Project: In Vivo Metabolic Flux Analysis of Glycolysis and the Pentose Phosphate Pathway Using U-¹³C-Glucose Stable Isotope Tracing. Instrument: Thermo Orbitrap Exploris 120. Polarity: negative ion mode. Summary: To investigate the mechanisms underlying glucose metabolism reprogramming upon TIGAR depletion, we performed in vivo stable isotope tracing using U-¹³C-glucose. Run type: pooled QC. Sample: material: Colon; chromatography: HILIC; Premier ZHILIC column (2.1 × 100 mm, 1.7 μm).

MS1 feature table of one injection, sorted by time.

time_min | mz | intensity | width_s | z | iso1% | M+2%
1.26 | 426.0048 | 2.7e4 | 3 | - | - | -
1.27 | 423.0303 | 1.6e5 | 3 | 1 | 24 | 17
1.27 | 673.3313 | 3.9e4 | 3 | 1 | 46 | -
1.27 | 439.0071 | 3.5e4 | 3 | - | - | -
1.27 | 410.0296 | 3.4e4 | 3 | - | - | -
1.27 | 483.0415 | 3.4e4 | 3 | - | - | -
1.27 | 689.0838 | 3.4e4 | 2 | - | - | -
1.27 | 689.3055 | 3.2e4 | 3 | 1 | 49 | -
1.27 | 502.0156 | 2.2e4 | 4 | - | - | -
1.27 | 733.3405 | 2.1e4 | 2 | - | - | -
1.28 | 651.3494 | 2.7e5 | 3 | 1 | 36 | 9
1.28 | 407.0558 | 2.2e5 | 3 | 1 | 25 | 15
1.28 | 607.0914 | 1.8e5 | 3 | 1 | 28 | 13
1.28 | 591.1168 | 1.3e5 | 2 | 1 | 26 | 12
1.28 | 738.3941 | 9.5e4 | 3 | 1 | 36 | -
1.28 | 857.1466 | 8.7e4 | 2 | 1 | 47 | 37
1.28 | 623.0630 | 7.8e4 | 2 | 1 | 25 | 17
1.28 | 563.0407 | 6.5e4 | 3 | 1 | 26 | -
1.28 | 615.3151 | 6.4e4 | 25 | 1 | 32 | -
1.28 | 610.0655 | 6.3e4 | 2 | - | - | -
1.28 | 581.0071 | 6.1e4 | 3 | - | - | -
1.28 | 889.1077 | 6.0e4 | 2 | 1 | 44 | 61
1.28 | 895.1140 | 5.8e4 | 2 | 1 | 41 | 33
1.28 | 806.3235 | 5.7e4 | 4 | 1 | 39 | 18
1.28 | 401.0513 | 5.6e4 | 3 | - | - | -
1.28 | 812.3255 | 5.6e4 | 3 | 1 | 45 | 17
1.28 | 629.0692 | 5.5e4 | 3 | - | - | -
1.28 | 797.1364 | 5.5e4 | 2 | 1 | 31 | -
1.28 | 626.0382 | 5.0e4 | 2 | - | - | -
1.28 | 911.0923 | 4.4e4 | 2 | 1 | 37 | 39
1.28 | 583.0465 | 4.3e4 | 3 | - | - | -
1.28 | 705.0583 | 3.9e4 | 2 | - | - | -
1.28 | 811.0946 | 3.7e4 | 2 | - | - | -
1.28 | 908.0704 | 3.4e4 | 2 | 1 | 74 | -
1.28 | 879.1377 | 3.1e4 | 2 | - | - | -
1.28 | 645.0450 | 3.1e4 | 3 | - | - | -
1.28 | 724.3787 | 2.9e4 | 4 | 1 | 53 | -
1.28 | 955.1144 | 2.8e4 | 2 | - | - | -
1.28 | 848.0573 | 2.8e4 | 2 | 1 | 50 | -
1.28 | 594.0928 | 2.6e4 | 2 | - | - | -
1.28 | 685.0624 | 2.4e4 | 2 | - | - | -
1.28 | 692.0656 | 2.2e4 | 2 | - | - | -
1.28 | 567.0713 | 2.2e4 | 2 | - | - | -
1.28 | 708.0398 | 2.1e4 | 2 | - | - | -
1.28 | 764.4099 | 2.0e4 | 3 | - | - | -
1.28 | 807.1109 | 1.7e5 | 2 | 1 | 31 | 38
1.28 | 543.0518 | 1.6e5 | 2 | - | - | -
1.28 | 585.0997 | 1.6e5 | 3 | 1 | 22 | -
1.28 | 775.1664 | 1.4e5 | 3 | 1 | 26 | -
1.28 | 813.1121 | 1.3e5 | 2 | 1 | 46 | 31
1.28 | 467.0642 | 1.2e5 | 3 | 1 | 36 | 30
1.28 | 495.1174 | 1.2e5 | 4 | 1 | 23 | -
1.28 | 754.2706 | 1.1e5 | 3 | 1 | 40 | 21
1.28 | 566.0317 | 1.1e5 | 3 | 1 | 42 | -
1.28 | 544.0508 | 9.9e4 | 2 | - | - | -
1.28 | 565.0334 | 9.8e4 | 2 | - | - | -
1.28 | 873.1255 | 9.7e4 | 2 | 1 | 43 | 37
1.28 | 769.1503 | 9.4e4 | 2 | 1 | 33 | -
1.28 | 497.2141 | 8.7e4 | 4 | 1 | 32 | -
1.28 | 829.0892 | 8.1e4 | 2 | 1 | 39 | 53
1.28 | 582.0053 | 7.9e4 | 3 | 1 | 56 | 18
1.28 | 766.4254 | 7.8e4 | 3 | 1 | 43 | -
1.28 | 732.2938 | 7.7e4 | 3 | 1 | 35 | -
1.28 | 770.2489 | 7.5e4 | 3 | 1 | 42 | 13
1.28 | 545.0475 | 7.4e4 | 2 | 1 | 26 | -
1.28 | 790.3500 | 6.4e4 | 4 | 1 | 43 | -
1.28 | 828.3035 | 6.0e4 | 4 | 1 | 45 | -
1.28 | 825.0732 | 4.9e4 | 2 | 1 | 58 | 62
1.28 | 788.1199 | 4.8e4 | 2 | - | - | -
1.28 | 892.0924 | 4.6e4 | 2 | 1 | 65 | 48
1.28 | 787.1207 | 4.4e4 | 2 | - | - | -
1.28 | 537.2452 | 4.4e4 | 4 | 1 | 33 | -
1.28 | 569.1223 | 4.3e4 | 2 | - | - | -
1.28 | 473.1450 | 4.0e4 | 10 | 1 | 34 | -
1.28 | 1036.2935 | 3.6e4 | 2 | - | - | -
1.28 | 613.0885 | 3.0e4 | 2 | - | - | -
1.28 | 1020.3195 | 3.0e4 | 2 | - | - | -
1.28 | 599.0199 | 2.9e4 | 3 | - | - | -
1.28 | 847.0581 | 2.7e4 | 2 | - | - | -
1.28 | 753.1742 | 2.6e4 | 2 | - | - | -
1.28 | 851.1447 | 2.5e4 | 2 | - | - | -
1.28 | 907.0736 | 2.5e4 | 3 | - | - | -
1.28 | 1041.2069 | 2.4e4 | 2 | - | - | -
1.28 | 687.0602 | 2.2e4 | 2 | - | - | -
1.28 | 427.0658 | 2.1e4 | 3 | - | - | -
1.28 | 686.0623 | 2.1e4 | 2 | - | - | -
1.28 | 826.2871 | 2.0e4 | 2 | - | - | -
1.29 | 494.1211 | 3.0e4 | 4 | - | - | -
1.29 | 488.2245 | 2.5e4 | 3 | - | - | -
1.29 | 946.1314 | 2.5e4 | 2 | - | - | -
1.29 | 667.3439 | 2.4e4 | 3 | - | - | -
1.30 | 683.1072 | 1.3e5 | 2 | 1 | 25 | -
1.30 | 477.0685 | 7.9e4 | 2 | - | - | -
1.30 | 949.1446 | 6.8e4 | 2 | - | - | -
1.30 | 667.1344 | 6.0e4 | 2 | - | - | -
1.30 | 699.0811 | 6.0e4 | 2 | - | - | -
1.30 | 765.1022 | 4.7e4 | 2 | - | - | -
1.30 | 743.1179 | 4.2e4 | 2 | - | - | -
1.30 | 987.1038 | 3.8e4 | 2 | - | - | -
1.31 | 439.0245 | 1.9e5 | 2 | 1 | 29 | 24
